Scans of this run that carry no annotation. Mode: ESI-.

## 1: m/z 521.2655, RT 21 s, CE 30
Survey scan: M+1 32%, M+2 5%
strong (>30%): 521.266
weak (<5%): 220.097 458.270 475.272

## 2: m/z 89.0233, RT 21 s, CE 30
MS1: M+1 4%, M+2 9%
strong (>30%): 89.023
weak (<5%): 60.992 71.013 87.008

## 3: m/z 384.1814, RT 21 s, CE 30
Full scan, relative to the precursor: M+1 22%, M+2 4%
strong (>30%): 384.182
medium (5-30%): 177.091 194.082

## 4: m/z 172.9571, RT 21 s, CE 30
strong (>30%): 154.947
medium (5-30%): 172.957

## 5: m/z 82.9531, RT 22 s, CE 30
strong (>30%): 82.953
weak (<5%): 66.958

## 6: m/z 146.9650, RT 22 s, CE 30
strong (>30%): 61.987

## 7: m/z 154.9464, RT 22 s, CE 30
strong (>30%): 59.013 154.947

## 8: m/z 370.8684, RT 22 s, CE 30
strong (>30%): 370.869
medium (5-30%): 352.858
weak (<5%): 274.881 292.891

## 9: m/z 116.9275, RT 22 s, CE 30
strong (>30%): 116.928
medium (5-30%): 99.925
weak (<5%): 73.028

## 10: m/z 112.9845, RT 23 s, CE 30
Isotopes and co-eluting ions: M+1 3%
strong (>30%): 68.995
medium (5-30%): 112.985

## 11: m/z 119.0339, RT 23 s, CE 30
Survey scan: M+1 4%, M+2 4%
strong (>30%): 79.956
medium (5-30%): 61.987
weak (<5%): 94.029

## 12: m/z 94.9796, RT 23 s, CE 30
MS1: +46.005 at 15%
strong (>30%): 76.969 94.980
weak (<5%): 79.956

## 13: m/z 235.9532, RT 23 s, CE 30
strong (>30%): 61.987
medium (5-30%): 59.013 217.909

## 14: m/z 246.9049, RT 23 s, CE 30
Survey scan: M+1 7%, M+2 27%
strong (>30%): 246.905
weak (<5%): 61.987 200.909 228.930

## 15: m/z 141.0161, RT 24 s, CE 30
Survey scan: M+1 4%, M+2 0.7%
strong (>30%): 59.013

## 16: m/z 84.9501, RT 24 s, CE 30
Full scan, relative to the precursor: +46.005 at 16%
strong (>30%): 84.950
weak (<5%): 68.955

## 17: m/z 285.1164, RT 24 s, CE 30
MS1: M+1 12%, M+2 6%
strong (>30%): 285.117
weak (<5%): 172.957

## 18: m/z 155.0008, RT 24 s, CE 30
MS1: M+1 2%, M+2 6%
strong (>30%): 59.013

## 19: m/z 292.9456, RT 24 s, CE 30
strong (>30%): 274.881
medium (5-30%): 232.924

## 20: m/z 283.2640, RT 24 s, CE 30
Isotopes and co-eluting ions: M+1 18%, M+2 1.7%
strong (>30%): 283.264
weak (<5%): 283.110

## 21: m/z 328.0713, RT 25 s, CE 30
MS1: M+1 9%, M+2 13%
strong (>30%): 188.111
medium (5-30%): 80.964 328.071

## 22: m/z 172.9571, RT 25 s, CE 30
strong (>30%): 154.947
medium (5-30%): 172.957

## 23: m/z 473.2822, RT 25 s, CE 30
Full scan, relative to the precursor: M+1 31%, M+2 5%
strong (>30%): 473.282

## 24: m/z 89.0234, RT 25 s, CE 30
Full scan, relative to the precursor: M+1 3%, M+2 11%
strong (>30%): 89.023
weak (<5%): 60.992 71.013 87.008

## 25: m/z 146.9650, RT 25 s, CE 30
strong (>30%): 61.987

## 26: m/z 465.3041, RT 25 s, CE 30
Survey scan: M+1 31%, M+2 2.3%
strong (>30%): 465.304
medium (5-30%): 96.959

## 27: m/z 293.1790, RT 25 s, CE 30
strong (>30%): 274.881 293.179
medium (5-30%): 96.959 232.924

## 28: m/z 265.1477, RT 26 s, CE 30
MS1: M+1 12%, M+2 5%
strong (>30%): 265.148
medium (5-30%): 96.959

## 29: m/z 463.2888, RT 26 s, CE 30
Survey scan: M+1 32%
strong (>30%): 96.959 463.289

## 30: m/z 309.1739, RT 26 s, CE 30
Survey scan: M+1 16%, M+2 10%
strong (>30%): 309.174
weak (<5%): 96.959

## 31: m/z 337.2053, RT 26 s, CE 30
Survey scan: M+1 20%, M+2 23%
strong (>30%): 337.205
medium (5-30%): 80.964 254.906 255.233
weak (<5%): 59.013 96.959 172.957 255.103 318.888

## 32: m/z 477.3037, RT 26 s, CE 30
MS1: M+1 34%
strong (>30%): 477.304
medium (5-30%): 96.959

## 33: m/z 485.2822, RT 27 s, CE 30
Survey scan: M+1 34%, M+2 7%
strong (>30%): 485.282

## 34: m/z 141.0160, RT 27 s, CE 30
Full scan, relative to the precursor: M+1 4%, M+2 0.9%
strong (>30%): 59.013
medium (5-30%): 141.020

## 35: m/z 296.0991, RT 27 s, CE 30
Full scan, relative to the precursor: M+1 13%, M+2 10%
strong (>30%): 172.134
medium (5-30%): 126.128
weak (<5%): 277.876

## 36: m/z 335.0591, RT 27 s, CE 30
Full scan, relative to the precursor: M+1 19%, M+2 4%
strong (>30%): 255.102 335.059
medium (5-30%): 79.956 80.964 121.028
weak (<5%): 200.986 316.870

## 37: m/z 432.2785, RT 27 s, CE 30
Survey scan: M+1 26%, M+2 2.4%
strong (>30%): 432.279
medium (5-30%): 96.959

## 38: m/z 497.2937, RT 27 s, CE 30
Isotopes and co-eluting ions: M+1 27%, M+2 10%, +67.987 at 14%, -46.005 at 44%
strong (>30%): 497.294
medium (5-30%): 96.959 414.832
weak (<5%): 354.866 415.833 418.858 436.804

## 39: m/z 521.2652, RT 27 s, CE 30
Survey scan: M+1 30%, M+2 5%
strong (>30%): 521.266
weak (<5%): 220.098 458.270 475.273

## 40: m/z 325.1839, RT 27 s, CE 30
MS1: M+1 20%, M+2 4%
strong (>30%): 325.184
weak (<5%): 183.010

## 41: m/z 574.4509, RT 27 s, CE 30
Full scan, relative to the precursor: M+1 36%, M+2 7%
strong (>30%): 574.451

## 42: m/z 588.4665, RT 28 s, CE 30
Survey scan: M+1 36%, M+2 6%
strong (>30%): 588.467
medium (5-30%): 336.221 350.237

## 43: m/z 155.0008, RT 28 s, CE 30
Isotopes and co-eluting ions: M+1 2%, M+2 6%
strong (>30%): 59.013

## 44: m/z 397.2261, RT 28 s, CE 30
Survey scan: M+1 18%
strong (>30%): 397.227
medium (5-30%): 96.959 254.906 314.873 378.866
weak (<5%): 80.964 188.111 232.924 312.171 315.872

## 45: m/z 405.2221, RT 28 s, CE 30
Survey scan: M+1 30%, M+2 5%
strong (>30%): 405.222
weak (<5%): 299.144 390.199

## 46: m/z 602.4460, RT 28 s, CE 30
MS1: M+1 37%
strong (>30%): 350.237
medium (5-30%): 336.221 602.445
weak (<5%): 364.253

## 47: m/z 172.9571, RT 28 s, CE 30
strong (>30%): 154.946
medium (5-30%): 172.957

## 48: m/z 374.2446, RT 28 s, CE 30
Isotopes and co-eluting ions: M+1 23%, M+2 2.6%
strong (>30%): 374.245

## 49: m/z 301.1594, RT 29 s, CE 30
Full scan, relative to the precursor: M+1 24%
strong (>30%): 301.160
weak (<5%): 217.071 286.136

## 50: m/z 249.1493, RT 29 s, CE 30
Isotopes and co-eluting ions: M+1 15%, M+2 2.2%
strong (>30%): 249.149
weak (<5%): 205.159

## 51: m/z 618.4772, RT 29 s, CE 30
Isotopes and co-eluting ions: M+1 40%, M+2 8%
strong (>30%): 618.477
medium (5-30%): 350.237
weak (<5%): 364.253 392.248

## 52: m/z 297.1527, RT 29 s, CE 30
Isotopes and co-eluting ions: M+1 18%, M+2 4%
strong (>30%): 297.153
medium (5-30%): 189.114
weak (<5%): 57.975 59.970 107.049 119.049 165.055 167.959 183.011 188.111 189.055 253.123 281.015

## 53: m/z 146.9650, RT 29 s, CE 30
strong (>30%): 61.987

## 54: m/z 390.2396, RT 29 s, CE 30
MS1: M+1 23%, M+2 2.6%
strong (>30%): 390.240
weak (<5%): 372.228

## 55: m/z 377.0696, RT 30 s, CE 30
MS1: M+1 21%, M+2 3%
strong (>30%): 297.113 377.070

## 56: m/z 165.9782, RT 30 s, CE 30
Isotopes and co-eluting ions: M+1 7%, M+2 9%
strong (>30%): 165.978
weak (<5%): 134.006

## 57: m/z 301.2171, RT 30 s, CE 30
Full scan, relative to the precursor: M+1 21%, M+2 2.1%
strong (>30%): 301.217
weak (<5%): 217.072 283.207 286.136

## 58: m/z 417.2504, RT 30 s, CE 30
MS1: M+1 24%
strong (>30%): 374.245
medium (5-30%): 59.013 319.097 337.108

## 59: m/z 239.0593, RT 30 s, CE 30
strong (>30%): 223.028
medium (5-30%): 91.021

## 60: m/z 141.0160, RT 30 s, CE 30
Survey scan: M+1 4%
strong (>30%): 59.013

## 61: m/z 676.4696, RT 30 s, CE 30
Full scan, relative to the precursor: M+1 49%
strong (>30%): 301.217
medium (5-30%): 374.245

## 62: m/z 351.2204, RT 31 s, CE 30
strong (>30%): 271.097 336.031 351.221
medium (5-30%): 79.956 80.964 151.039 199.006
weak (<5%): 94.980 96.959 121.028 137.023 256.074 269.045

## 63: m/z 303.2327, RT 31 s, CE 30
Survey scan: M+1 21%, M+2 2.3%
strong (>30%): 303.233
weak (<5%): 302.892

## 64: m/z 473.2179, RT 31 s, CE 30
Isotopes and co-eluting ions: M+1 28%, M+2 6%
strong (>30%): 59.013
medium (5-30%): 299.201

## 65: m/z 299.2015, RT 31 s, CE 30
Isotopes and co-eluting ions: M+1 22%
strong (>30%): 299.201

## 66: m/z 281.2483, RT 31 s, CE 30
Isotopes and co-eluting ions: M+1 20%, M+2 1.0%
strong (>30%): 281.248

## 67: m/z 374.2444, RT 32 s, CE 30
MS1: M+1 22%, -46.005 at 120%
strong (>30%): 374.245
weak (<5%): 124.006

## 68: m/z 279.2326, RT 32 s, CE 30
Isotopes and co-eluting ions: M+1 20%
strong (>30%): 279.233
weak (<5%): 261.222

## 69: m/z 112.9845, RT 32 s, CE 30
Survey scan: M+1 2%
strong (>30%): 68.995
medium (5-30%): 112.985

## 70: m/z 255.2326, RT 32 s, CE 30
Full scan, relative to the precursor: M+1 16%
strong (>30%): 255.233
weak (<5%): 254.969

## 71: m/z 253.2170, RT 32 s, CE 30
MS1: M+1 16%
strong (>30%): 253.217
weak (<5%): 252.957 253.051

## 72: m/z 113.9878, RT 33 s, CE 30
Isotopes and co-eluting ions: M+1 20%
strong (>30%): 68.995 69.998
medium (5-30%): 113.988

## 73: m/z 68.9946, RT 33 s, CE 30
strong (>30%): 68.995
weak (<5%): 60.203 63.098 63.695

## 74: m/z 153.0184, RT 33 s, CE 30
strong (>30%): 68.995 112.985
medium (5-30%): 58.990 153.021
weak (<5%): 96.959

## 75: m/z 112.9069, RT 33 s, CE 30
strong (>30%): 68.995

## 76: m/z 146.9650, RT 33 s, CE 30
strong (>30%): 61.987

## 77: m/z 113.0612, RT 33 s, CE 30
strong (>30%): 68.995

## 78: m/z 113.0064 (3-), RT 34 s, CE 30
strong (>30%): 68.995

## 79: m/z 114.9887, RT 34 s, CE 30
strong (>30%): 68.995
medium (5-30%): 114.989

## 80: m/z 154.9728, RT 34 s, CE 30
strong (>30%): 60.986 112.985
medium (5-30%): 58.990 59.013 68.995

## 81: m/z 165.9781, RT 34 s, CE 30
strong (>30%): 165.978
weak (<5%): 134.006

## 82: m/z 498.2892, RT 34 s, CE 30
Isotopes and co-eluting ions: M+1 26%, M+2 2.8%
strong (>30%): 498.289

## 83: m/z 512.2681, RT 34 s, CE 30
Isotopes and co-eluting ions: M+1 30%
strong (>30%): 512.268

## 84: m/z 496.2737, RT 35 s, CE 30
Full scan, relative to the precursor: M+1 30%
strong (>30%): 496.274
weak (<5%): 130.898 227.076

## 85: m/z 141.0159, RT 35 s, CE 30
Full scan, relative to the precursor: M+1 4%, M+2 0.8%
strong (>30%): 59.013

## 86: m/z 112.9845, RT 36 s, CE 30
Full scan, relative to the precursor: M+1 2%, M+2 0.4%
strong (>30%): 68.995
medium (5-30%): 112.985

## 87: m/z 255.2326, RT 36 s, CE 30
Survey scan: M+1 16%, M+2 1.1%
strong (>30%): 255.233
weak (<5%): 154.946

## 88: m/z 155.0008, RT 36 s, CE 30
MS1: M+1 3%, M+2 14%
strong (>30%): 59.013
medium (5-30%): 60.986 112.985
weak (<5%): 68.995

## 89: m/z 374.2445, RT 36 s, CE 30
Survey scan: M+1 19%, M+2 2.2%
strong (>30%): 374.245
weak (<5%): 373.776

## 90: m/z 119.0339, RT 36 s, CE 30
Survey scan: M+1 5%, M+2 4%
strong (>30%): 59.013
medium (5-30%): 50.637 52.605 73.392 83.182

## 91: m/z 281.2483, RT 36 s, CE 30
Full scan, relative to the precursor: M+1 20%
strong (>30%): 281.249

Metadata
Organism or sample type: Mus musculus
Instrument: Thermo Q Exactive HF-X Orbitrap
Preparation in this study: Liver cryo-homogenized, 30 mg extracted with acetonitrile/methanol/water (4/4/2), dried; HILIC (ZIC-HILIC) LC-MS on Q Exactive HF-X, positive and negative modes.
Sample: material: Liver; method: HILIC negative mode; extract: acetonitrile/methanol/water 4/4/2; treatment: fed (control); genotype: wild type
Title: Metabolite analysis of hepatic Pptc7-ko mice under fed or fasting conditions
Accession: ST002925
